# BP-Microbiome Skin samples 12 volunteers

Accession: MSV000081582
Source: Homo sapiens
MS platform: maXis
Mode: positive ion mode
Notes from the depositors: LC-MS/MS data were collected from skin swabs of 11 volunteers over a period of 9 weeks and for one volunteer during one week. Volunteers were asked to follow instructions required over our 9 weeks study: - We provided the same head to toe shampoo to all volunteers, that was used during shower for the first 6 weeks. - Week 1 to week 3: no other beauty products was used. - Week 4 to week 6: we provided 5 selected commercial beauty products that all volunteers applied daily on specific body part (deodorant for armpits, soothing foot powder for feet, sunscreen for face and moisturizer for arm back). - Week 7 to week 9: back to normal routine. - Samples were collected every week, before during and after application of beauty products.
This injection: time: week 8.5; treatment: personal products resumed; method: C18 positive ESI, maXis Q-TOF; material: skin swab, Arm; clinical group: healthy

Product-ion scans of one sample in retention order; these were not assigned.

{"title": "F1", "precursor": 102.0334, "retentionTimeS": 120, "mass": [97.9714,97.0252,79.0206], "ab": [38,51,100]}

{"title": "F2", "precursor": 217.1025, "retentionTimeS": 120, "mass": [201.1088,200.9855,199.0872,193.9461,183.0992,181.0907,155.1113,150.1016,143.0716,132.0843], "ab": [42,44,37,52,100,38,47,38,41,40]}

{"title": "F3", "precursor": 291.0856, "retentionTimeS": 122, "mass": [291.0817,207.0683,204.9365,191.1464,160.0595,151.0336,140.0443,139.0564,139.0388,80.9462], "ab": [100,40,63,54,82,44,42,66,90,38]}

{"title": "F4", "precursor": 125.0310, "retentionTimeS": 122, "mass": [125.0288,107.0797,106.0085,97.0626,93.0449], "ab": [100,74,75,91,43]}

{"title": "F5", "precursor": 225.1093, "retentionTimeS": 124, "mass": [225.1103,192.0379,167.0639,159.9669,151.0702,141.9634,136.0712,127.0363,123.1190], "ab": [100,42,17,27,33,49,39,34,14]}

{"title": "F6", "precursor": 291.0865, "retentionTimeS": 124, "mass": [286.8895,189.0522,180.0825,148.0434,146.0594,140.0466,139.0406,134.0404,123.0427,107.0714], "ab": [44,35,38,38,35,47,100,35,36,42]}

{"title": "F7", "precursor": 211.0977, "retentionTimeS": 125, "mass": [211.1006,195.1236,169.9541,162.0074,149.0659,140.9774,131.0696,125.9876,107.9681,87.0432], "ab": [41,100,50,58,41,50,58,50,59,65]}

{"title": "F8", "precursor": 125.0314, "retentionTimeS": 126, "mass": [125.0295,102.9686,97.0057,83.0849,81.0141], "ab": [100,40,43,42,42]}

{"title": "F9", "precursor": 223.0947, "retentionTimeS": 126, "mass": [223.0963,220.2056,203.9926,199.9188,199.0625,187.1301,182.9898,177.9744,159.9643,88.9340], "ab": [100,61,47,51,46,42,54,42,44,43]}

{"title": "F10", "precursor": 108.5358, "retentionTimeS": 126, "mass": [98.0147,95.0460,91.0101,86.9264], "ab": [93,38,30,100]}

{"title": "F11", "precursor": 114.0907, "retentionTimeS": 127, "mass": [114.0892,108.7648], "ab": [100,45]}

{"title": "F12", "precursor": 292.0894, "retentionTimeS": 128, "mass": [232.0696,223.1416,207.0619,165.0762,164.0888,161.0624,147.0409,139.0379,136.1105,111.0761], "ab": [54,49,48,49,58,50,100,94,47,46]}

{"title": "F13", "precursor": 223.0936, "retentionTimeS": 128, "mass": [223.0915,220.0580,206.0848,181.0159,160.9666,144.1031,141.9563,135.9853,135.0781,123.0417], "ab": [100,19,18,20,15,7,18,11,19,17]}

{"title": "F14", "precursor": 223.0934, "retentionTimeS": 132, "mass": [223.0906,181.0480,167.0690,159.9693,141.9634,110.9777,107.0858], "ab": [100,21,26,25,21,24,27]}

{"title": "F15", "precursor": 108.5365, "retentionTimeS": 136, "mass": [106.5168,98.5103,87.0061], "ab": [30,100,29]}

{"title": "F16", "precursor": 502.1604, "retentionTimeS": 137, "mass": [502.1584,401.0925,391.0751,297.1312,296.9633,278.9880,268.9883,187.0240,137.0596,136.1059], "ab": [76,54,52,40,44,46,39,50,100,45]}

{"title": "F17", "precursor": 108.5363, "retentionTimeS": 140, "mass": [100.0325,99.5281,98.5468,98.5119], "ab": [23,38,16,100]}

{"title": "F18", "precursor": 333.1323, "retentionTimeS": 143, "mass": [321.1002,283.1006,211.1353,170.1226,167.0713,151.0653,150.0676,149.0584,137.0618,120.0829], "ab": [50,47,46,48,42,47,42,100,56,54]}

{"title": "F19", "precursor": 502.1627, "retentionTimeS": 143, "mass": [502.1627,486.1255,484.7327,428.4703,406.9826,339.2208,299.2047,199.0877,176.2019,106.0474], "ab": [100,45,41,36,34,30,36,32,31,40]}

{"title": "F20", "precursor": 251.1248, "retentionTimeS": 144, "mass": [251.1279,243.0505,241.9113,234.1062,233.7900,210.9765,187.0730,169.0844,127.1125,125.0322], "ab": [100,35,43,35,39,33,35,43,45,43]}

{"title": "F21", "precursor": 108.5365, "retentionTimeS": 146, "mass": [96.0058,90.9475,87.0839,87.0060,74.9757], "ab": [100,60,30,95,10]}

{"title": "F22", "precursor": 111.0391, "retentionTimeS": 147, "mass": [102.8819,102.0347,99.0136,97.0273,96.0039,91.0063,88.0252], "ab": [14,76,100,25,20,86,95]}

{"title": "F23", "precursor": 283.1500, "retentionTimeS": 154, "mass": [283.1497,268.1412,265.1448,263.1063,251.0871,236.0813,195.1772,153.0533,150.0066,125.0899], "ab": [100,31,34,40,39,47,34,41,32,34]}

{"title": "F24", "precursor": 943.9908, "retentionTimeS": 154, "mass": [944.0009,798.0724,724.3350,712.6122,568.9709,469.2072,467.1812,257.0440,184.0292,138.8188], "ab": [100,30,34,46,30,35,35,36,33,29]}

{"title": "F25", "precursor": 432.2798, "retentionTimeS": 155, "mass": [432.2749,418.2689,417.1638,415.2557,397.2399,283.1707,177.1073,151.0384,135.0919,133.0844], "ab": [70,16,17,100,16,16,27,17,15,15]}

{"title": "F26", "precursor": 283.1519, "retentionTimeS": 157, "mass": [283.1536,265.2649,265.1840,265.1457,251.0808,225.2223,175.0717,141.1025,115.0931,97.1036], "ab": [100,23,24,39,35,25,25,25,24,28]}

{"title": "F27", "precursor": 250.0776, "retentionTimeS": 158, "mass": [250.0769,237.0292,235.1141,215.1287,207.0563,180.2224,141.0506,119.0004,107.0467,103.0392], "ab": [73,66,94,68,100,72,76,92,97,69]}

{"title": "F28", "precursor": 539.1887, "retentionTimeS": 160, "mass": [539.1838,510.5045,443.0942,381.0603,349.1192,345.1450,323.1553,317.1299,309.1621,255.1181], "ab": [100,20,26,19,21,18,22,23,18,20]}

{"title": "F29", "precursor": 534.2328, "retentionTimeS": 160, "mass": [481.1820,367.1076,315.1176,285.1064,282.0981,271.0994,253.0946,183.0867,137.0584,99.0468], "ab": [60,59,81,100,55,80,63,57,60,54]}

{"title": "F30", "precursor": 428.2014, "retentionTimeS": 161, "mass": [428.2058,426.2101,420.1291,282.9501,267.0617,234.0606,214.0891,184.1075,184.0721,104.1094], "ab": [82,49,46,49,46,45,47,44,100,75]}

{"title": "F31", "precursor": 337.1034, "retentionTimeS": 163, "mass": [335.1686,319.2879,257.1556,255.0527,243.1124,214.9217,203.0878,191.1462,137.0561,133.0663], "ab": [67,100,70,95,71,82,72,67,82,87]}

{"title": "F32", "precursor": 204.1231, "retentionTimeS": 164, "mass": [204.1259,193.0777,186.1089,158.1565,158.1227,139.0648,129.1218,118.0697], "ab": [100,63,28,52,43,37,16,51]}

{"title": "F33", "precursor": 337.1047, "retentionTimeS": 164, "mass": [315.6728,249.0624,243.1309,230.1626,198.1854,162.0933,157.1008,131.0650,114.9732,113.0691], "ab": [100,84,78,62,58,62,58,60,67,63]}

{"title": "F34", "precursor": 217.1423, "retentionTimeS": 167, "mass": [217.1432,201.1179,189.0931,184.1074,173.0756,157.0684,151.9363,141.0694,111.0468,79.0507], "ab": [100,63,57,60,58,33,47,77,65,70]}

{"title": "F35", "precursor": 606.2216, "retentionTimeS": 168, "mass": [606.2129,590.2054,515.2134,507.1277,429.1453,428.0464,253.1135,181.0480,180.0703,123.0440], "ab": [100,40,36,35,34,32,37,37,39,32]}

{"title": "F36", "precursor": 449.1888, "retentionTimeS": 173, "mass": [449.1857,289.0618,287.0880,275.0867,228.1313,195.0727,153.0901,121.0585,116.0650,107.0569], "ab": [100,51,54,51,50,88,60,62,61,49]}

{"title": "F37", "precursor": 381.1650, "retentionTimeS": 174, "mass": [381.1620,356.1856,345.1367,303.1408,208.0642,192.0790,179.0712,169.0429,165.0885,153.1049], "ab": [100,27,51,28,27,27,30,29,35,31]}

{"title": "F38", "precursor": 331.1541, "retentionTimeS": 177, "mass": [329.1365,313.0942,311.0950,285.1067,253.1276,169.0469,151.0413,149.0574,138.0681,123.0462], "ab": [51,52,100,58,53,69,52,58,63,49]}

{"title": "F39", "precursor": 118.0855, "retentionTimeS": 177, "mass": [118.0864,91.0556], "ab": [100,22]}

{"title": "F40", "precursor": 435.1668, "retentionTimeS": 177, "mass": [388.1460,322.1555,249.1101,233.0915,229.1566,205.0417,196.0643,181.0509,180.0704,119.0829], "ab": [100,80,89,74,84,83,86,94,73,76]}

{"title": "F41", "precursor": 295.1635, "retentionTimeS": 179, "mass": [286.0515,237.2128,237.0199,223.0792,203.1387,194.9828,150.9284,139.0477,133.0869,123.0770], "ab": [47,37,44,50,36,41,47,100,58,54]}

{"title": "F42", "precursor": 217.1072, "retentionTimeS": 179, "mass": [200.0733,189.0958,183.0973,173.0834,165.1243,141.1142,95.0925,79.9333], "ab": [92,98,89,91,100,92,86,29]}

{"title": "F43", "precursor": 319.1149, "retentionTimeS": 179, "mass": [319.1188,301.0746,211.1698,186.0845,181.0854,177.0509,151.0359,147.0437,141.0529,98.9794], "ab": [35,34,36,42,39,39,100,39,34,34]}

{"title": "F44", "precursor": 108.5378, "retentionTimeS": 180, "mass": [98.5098,90.9474,89.9624], "ab": [100,43,37]}

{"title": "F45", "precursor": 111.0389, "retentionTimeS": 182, "mass": [99.0124,91.0272,88.0234,87.0061,77.9973,74.9740], "ab": [100,18,40,39,43,56]}

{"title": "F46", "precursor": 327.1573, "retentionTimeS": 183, "mass": [325.1870,295.1394,293.1798,286.0483,221.1506,214.0425,183.1324,163.0709,137.0598,105.0711], "ab": [59,100,54,60,56,55,59,59,99,55]}

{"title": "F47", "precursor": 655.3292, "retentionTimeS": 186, "mass": [611.3768,469.0699,443.1277,439.0778,394.1929,393.1853,369.2312,309.0398,287.1556,197.0845], "ab": [31,34,34,31,32,100,31,33,32,43]}

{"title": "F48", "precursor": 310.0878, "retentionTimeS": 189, "mass": [310.0838,275.0606,270.2419,263.1078,237.0927,211.0846,165.0861,109.1051,101.0611,97.0606], "ab": [81,63,73,62,100,94,65,73,81,58]}

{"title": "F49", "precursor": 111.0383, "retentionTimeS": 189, "mass": [99.0155,97.0253,96.0117,93.0449,88.8872,88.0289,88.0010,87.0024], "ab": [100,83,61,58,41,68,83,64]}

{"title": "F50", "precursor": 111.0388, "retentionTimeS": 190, "mass": [98.0206,97.9754,88.0233,87.0599,87.0135], "ab": [38,87,100,29,32]}

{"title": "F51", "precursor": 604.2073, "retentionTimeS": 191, "mass": [604.2114,557.2675,556.2215,509.7816,391.1931,281.0872,277.1450,180.0837,132.1095,107.0447], "ab": [100,64,59,72,76,64,62,79,61,75]}

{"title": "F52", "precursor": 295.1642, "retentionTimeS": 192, "mass": [295.1599,283.0335,238.9520,229.1022,179.0713,167.0715,153.0508,139.0483,106.0760,93.0736], "ab": [100,33,31,34,36,34,29,41,42,47]}

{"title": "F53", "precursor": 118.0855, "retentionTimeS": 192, "mass": [118.0861,96.0058], "ab": [100,20]}

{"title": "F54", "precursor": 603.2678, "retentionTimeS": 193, "mass": [417.1272,416.1593,415.1632,263.0825,255.0809,245.0669,217.0809,209.0807,167.0801,167.0657], "ab": [12,23,100,45,13,41,12,13,15,14]}

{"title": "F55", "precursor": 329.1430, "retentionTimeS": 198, "mass": [312.1333,311.1266,269.1207,251.9289,231.1410,211.0744,209.0952,194.0652,156.1108,123.0462], "ab": [45,100,57,45,45,87,48,46,48,57]}

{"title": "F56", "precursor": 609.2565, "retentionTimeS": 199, "mass": [412.1766,396.1196,355.0501,320.8580,315.1606,291.0936,268.0926,235.0715,195.0913,190.0951], "ab": [38,41,48,44,100,36,36,40,44,38]}

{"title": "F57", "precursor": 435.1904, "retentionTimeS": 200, "mass": [435.1864,417.1636,417.1352,350.9600,286.1188,182.0551,139.0492,122.0404,121.0432,89.0634], "ab": [100,23,23,29,23,25,42,23,25,23]}

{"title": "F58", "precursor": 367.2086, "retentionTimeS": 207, "mass": [365.1914,349.2067,349.1378,321.1608,310.1766,291.1614,214.0484,167.1076,125.0989,111.0804], "ab": [100,46,45,43,49,38,41,44,36,41]}

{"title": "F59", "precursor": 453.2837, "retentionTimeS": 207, "mass": [453.2772,444.1242,405.1439,383.1782,374.0880,332.0099,293.1696,205.1214,191.1133,157.0835], "ab": [100,48,37,38,37,37,36,41,41,51]}

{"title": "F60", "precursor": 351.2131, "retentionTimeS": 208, "mass": [351.2104,333.1987,308.8897,271.1088,243.1437,215.1435,177.0184,167.0717,141.0908,125.0567], "ab": [100,18,13,16,12,13,13,11,12,15]}

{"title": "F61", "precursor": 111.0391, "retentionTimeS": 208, "mass": [111.0428,104.0203,102.0307,100.0087,96.0078,88.0215,87.0020], "ab": [51,32,37,30,40,28,100]}

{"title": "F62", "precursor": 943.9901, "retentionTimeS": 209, "mass": [943.9927,917.3360,784.2399,589.1923,586.2572,532.1640,480.1918,305.0757,252.0616,175.0350], "ab": [100,32,30,29,37,30,36,32,29,29]}

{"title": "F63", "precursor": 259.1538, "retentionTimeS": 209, "mass": [259.1546,241.1391,225.1466,207.1357,205.0048,161.0525,148.1331,140.1102,139.1119,107.0879], "ab": [100,37,78,53,63,60,48,58,65,44]}

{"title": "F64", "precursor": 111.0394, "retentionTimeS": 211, "mass": [105.0161,104.0324,99.0626,99.0112,96.0067,87.0060], "ab": [100,46,24,59,74,82]}

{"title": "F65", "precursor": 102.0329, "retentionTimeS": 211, "mass": [99.5301,97.0292,92.0981,90.5252,88.0235], "ab": [37,31,9,34,100]}

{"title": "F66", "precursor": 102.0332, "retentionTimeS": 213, "mass": [97.1291,97.0280,89.0221,88.0246,79.0154], "ab": [37,100,54,85,53]}

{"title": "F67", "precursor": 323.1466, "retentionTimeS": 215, "mass": [323.1436,307.1867,306.2033,290.0938,290.0701,288.2514,283.0871,279.0644,211.2537,141.1214], "ab": [100,10,11,13,12,11,11,12,10,10]}

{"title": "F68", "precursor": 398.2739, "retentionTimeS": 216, "mass": [398.2735,381.2502,353.2653,332.1437,235.1780,185.9814,173.0782,147.1008,146.0665,103.0745], "ab": [100,24,25,25,22,21,22,33,23,41]}

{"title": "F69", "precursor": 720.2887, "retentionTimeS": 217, "mass": [660.1948,535.3506,449.1443,374.1568,345.0929,343.1043,331.1790,227.1026,181.0495,137.0571], "ab": [32,40,33,32,36,96,32,32,100,31]}

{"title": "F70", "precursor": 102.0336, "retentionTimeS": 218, "mass": [97.0470,97.0295,97.0076,88.0214,80.8763], "ab": [55,48,12,100,28]}

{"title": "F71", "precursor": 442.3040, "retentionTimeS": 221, "mass": [442.3016,400.1215,296.1588,247.0805,213.0431,183.1150,173.1200,129.0879,109.1050,103.0724], "ab": [100,19,17,16,16,20,32,16,16,16]}

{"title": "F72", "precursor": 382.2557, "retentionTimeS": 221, "mass": [366.1823,364.2448,363.1643,347.2098,290.2088,199.0960,195.0967,189.0439,173.1462,115.0734], "ab": [80,80,88,91,94,91,100,89,77,84]}

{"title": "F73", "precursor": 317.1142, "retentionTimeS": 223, "mass": [317.1148,291.0370,287.1185,220.0197,213.0084,185.0374,157.0311,109.0636,107.0520,105.0425], "ab": [100,25,21,22,21,41,22,18,22,22]}

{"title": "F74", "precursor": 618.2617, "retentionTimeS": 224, "mass": [618.2597,570.0151,352.1530,340.0708,337.1005,317.1051,251.0651,211.1353,165.0861,161.0549], "ab": [100,32,48,38,48,33,31,33,40,32]}

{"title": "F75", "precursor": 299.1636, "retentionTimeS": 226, "mass": [282.9735,281.0772,270.2386,245.2279,230.0723,211.0718,181.0641,175.1479,153.0632,133.1007], "ab": [58,45,44,44,45,41,100,40,76,45]}

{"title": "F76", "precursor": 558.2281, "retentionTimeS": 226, "mass": [535.1578,354.8665,288.1255,242.9916,180.0783,141.0954,141.0695,140.0936,140.0667,89.0615], "ab": [41,50,41,40,39,39,41,41,100,40]}

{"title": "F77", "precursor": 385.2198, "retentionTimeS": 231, "mass": [383.2354,370.1378,309.0989,297.1208,293.0775,275.0835,186.1414,138.1007,98.0678,97.0644], "ab": [89,81,100,99,82,79,83,79,85,86]}

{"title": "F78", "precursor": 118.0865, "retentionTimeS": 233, "mass": [118.1388,118.0862,118.0654,117.9898,116.9620], "ab": [5,100,21,29,27]}

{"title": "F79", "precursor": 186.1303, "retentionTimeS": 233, "mass": [186.1343,182.1195,181.1246,167.1666,163.1171,145.1008,140.1195,127.0945,119.1240,99.9649], "ab": [46,42,100,50,96,60,59,47,52,51]}

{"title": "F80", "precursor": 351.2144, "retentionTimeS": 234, "mass": [351.2117,333.2971,333.2066,320.0964,299.1978,263.1356,219.0831,211.1440,183.0974,107.0920], "ab": [100,13,15,17,15,14,14,17,14,14]}

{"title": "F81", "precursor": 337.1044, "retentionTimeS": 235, "mass": [337.0999,335.1860,321.0895,319.2789,313.0612,307.1834,303.1826,293.0675,164.9866,125.0967], "ab": [100,45,24,53,24,36,24,28,25,23]}

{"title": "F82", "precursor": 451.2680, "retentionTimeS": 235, "mass": [451.2631,449.2643,449.1617,413.2792,275.1266,251.1376,191.0996,183.0732,139.0697,79.9512], "ab": [100,74,28,28,30,45,29,31,34,28]}

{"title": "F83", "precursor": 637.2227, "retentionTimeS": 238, "mass": [637.2234,635.3311,437.2467,386.1921,384.1321,342.0937,309.1970,234.9831,193.0750,168.0701], "ab": [100,60,44,45,44,46,56,43,46,52]}

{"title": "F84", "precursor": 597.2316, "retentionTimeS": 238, "mass": [595.3482,523.2722,280.0716,263.0894,249.0751,239.1028,233.0823,232.1697,165.0504,151.0702], "ab": [100,33,34,58,34,32,41,32,36,34]}

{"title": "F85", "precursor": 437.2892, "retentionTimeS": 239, "mass": [437.2866,435.4527,435.2480,419.2046,299.1427,191.1105,156.1132,156.0760,151.1068,140.9939], "ab": [100,46,64,45,38,41,40,39,43,39]}

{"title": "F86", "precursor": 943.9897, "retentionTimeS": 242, "mass": [943.9896,919.1779,889.2064,573.2084,514.9965,485.1700,456.1779,283.0970,265.0821,137.0560], "ab": [100,43,51,46,39,38,37,38,38,37]}

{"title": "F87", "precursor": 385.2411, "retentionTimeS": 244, "mass": [357.1280,347.2011,277.0818,225.1087,207.0704,195.1161,168.0674,161.0977,140.0700,132.1094], "ab": [74,79,100,78,55,68,58,72,79,62]}

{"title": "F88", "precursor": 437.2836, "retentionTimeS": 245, "mass": [437.2868,435.2341,435.1953,375.1726,293.1489,286.1355,261.1108,176.0962,150.1381,111.0782], "ab": [100,23,20,22,19,20,21,17,21,25]}

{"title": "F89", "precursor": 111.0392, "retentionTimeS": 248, "mass": [111.0363,104.0141,96.0097,88.0259,79.0684,78.9058], "ab": [72,83,100,92,49,46]}

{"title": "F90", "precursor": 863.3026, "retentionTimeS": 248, "mass": [863.2950,666.1951,635.2081,455.1682,437.3006,318.1820,227.1506,209.0807,207.0619,131.0809], "ab": [100,37,47,35,35,40,35,35,37,35]}

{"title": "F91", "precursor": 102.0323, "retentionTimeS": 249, "mass": [99.5313,97.0281,90.5241,88.0237,81.5213], "ab": [100,30,28,60,21]}

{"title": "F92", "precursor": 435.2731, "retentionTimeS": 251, "mass": [419.1518,416.2509,401.2215,261.1143,245.1438,231.1202,227.1273,157.0835,147.0486,112.8875], "ab": [42,36,100,37,54,90,44,36,39,44]}

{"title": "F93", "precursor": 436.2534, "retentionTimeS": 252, "mass": [434.2083,405.0960,401.2096,249.1317,245.1346,231.1212,227.1315,227.0010,168.0727,111.0448], "ab": [81,51,75,50,73,83,100,50,49,52]}

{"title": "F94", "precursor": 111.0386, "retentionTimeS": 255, "mass": [100.0623,100.0305,99.9888,99.0111,98.0206,97.0292,96.0095,88.0196,87.0032], "ab": [26,100,19,66,73,70,91,91,91]}

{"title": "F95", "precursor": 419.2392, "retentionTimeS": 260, "mass": [419.2402,417.2578,388.1445,385.2638,320.1857,285.1747,279.0216,214.1095,167.0667,147.0849], "ab": [100,29,27,27,31,52,30,31,29,34]}

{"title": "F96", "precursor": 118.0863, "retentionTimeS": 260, "mass": [118.0861,99.9491], "ab": [100,16]}

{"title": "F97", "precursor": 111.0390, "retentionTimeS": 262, "mass": [100.1321,100.0426,99.0133,97.0268,88.0226,87.0059], "ab": [34,59,53,100,50,77]}

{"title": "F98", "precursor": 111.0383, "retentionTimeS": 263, "mass": [111.0397,101.0314,99.0148,97.0272,96.9375,96.0061,88.0572,88.0217,87.0033,86.8988], "ab": [51,50,65,52,40,52,52,48,100,50]}

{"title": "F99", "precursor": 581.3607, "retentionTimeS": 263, "mass": [581.3665,579.3506,547.3878,523.2977,477.3132,466.3109,221.1512,211.1301,209.0842,181.1261], "ab": [35,100,28,29,32,30,29,28,35,32]}

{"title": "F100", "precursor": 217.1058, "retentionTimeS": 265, "mass": [217.1032,204.0245,183.1033,173.0815,170.1205,111.0430,82.9475], "ab": [100,45,43,26,29,27,46]}

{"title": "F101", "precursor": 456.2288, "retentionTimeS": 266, "mass": [456.2296,363.6848,314.9855,245.1368,240.1294,239.1283,211.0897,191.1249,127.1151,123.0399], "ab": [100,28,32,26,27,60,36,27,37,35]}

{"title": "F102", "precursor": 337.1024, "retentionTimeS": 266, "mass": [337.1003,301.1240,296.1324,283.1884,229.1347,220.1384,205.0821,137.0914,99.0451,86.0595], "ab": [100,31,37,36,40,36,44,45,48,43]}

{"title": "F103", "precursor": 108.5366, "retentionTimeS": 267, "mass": [98.5113,95.5100,90.9459,79.5218], "ab": [100,44,18,26]}

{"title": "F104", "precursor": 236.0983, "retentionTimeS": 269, "mass": [236.1013,231.0601,227.0525,219.0778,207.0598,206.0855,194.9780,171.0293,143.0698,97.9914], "ab": [100,41,21,27,35,48,36,44,66,64]}

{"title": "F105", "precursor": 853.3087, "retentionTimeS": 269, "mass": [826.8198,808.0047,806.3297,519.2706,472.1978,327.0849,317.9349,315.9389,228.1322,133.0277], "ab": [51,100,50,46,55,55,47,59,60,68]}

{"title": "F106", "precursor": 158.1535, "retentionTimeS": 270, "mass": [158.1516,131.9728,102.0927,94.0739], "ab": [100,18,26,15]}

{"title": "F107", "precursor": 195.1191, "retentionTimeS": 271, "mass": [176.9791,136.0715,135.0462,133.0919], "ab": [45,100,68,33]}

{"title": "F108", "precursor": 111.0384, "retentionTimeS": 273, "mass": [106.0313,100.0308,99.0235,96.1152,96.0063,88.0245,87.0045], "ab": [86,82,100,27,65,90,79]}

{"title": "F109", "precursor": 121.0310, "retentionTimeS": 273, "mass": [110.8734,102.9678,100.0308,97.8773,88.0239,84.9602,79.0177], "ab": [12,47,43,21,100,36,66]}

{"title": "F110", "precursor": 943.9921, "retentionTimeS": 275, "mass": [943.9893,919.2722,627.2093,625.1249,357.1596,347.1803,345.1571,285.1053,205.0855,161.0605], "ab": [100,37,31,36,34,42,31,37,32,39]}

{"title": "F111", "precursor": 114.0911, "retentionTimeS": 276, "mass": [114.0903,80.0332], "ab": [100,3]}

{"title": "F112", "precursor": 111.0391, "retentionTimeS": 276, "mass": [103.0658,100.1263,99.9295,99.0095,97.0325,88.0245,87.9658,87.0057], "ab": [13,27,9,85,42,50,55,100]}

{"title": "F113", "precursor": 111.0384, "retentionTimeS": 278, "mass": [111.0368,106.0313,105.0144,99.0168,97.0295,91.0787,88.0225,87.0045], "ab": [76,82,72,67,100,17,83,82]}

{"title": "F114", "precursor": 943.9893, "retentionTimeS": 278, "mass": [943.9879,571.1663,440.1714,383.2496,342.2162,321.2117,312.0536,287.0892,245.1323,201.1131], "ab": [100,66,72,64,92,68,66,68,67,80]}

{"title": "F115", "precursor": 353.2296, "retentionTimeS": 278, "mass": [353.2322,351.2167,349.2207,348.0959,337.2090,337.1601,314.1537,301.1821,216.9265,169.0566], "ab": [58,100,44,59,63,43,43,46,39,39]}

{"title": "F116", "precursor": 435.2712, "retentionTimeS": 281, "mass": [435.2741,433.2525,433.2056,433.0974,393.1829,231.1298,203.0859,173.0790,101.0675,95.0503], "ab": [100,52,31,29,31,32,33,28,35,28]}

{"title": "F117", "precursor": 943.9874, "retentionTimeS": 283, "mass": [943.9880,907.2993,839.8358,835.7963,735.2131,585.1669,574.0872,458.9186,265.0782,215.1470], "ab": [100,34,39,34,36,50,35,45,40,40]}

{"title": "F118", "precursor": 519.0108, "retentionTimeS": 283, "mass": [503.3405,501.3177,498.4864,363.2076,360.1603,315.2222,286.1839,204.9855,177.0930,159.1012], "ab": [64,77,68,67,66,76,76,69,100,66]}
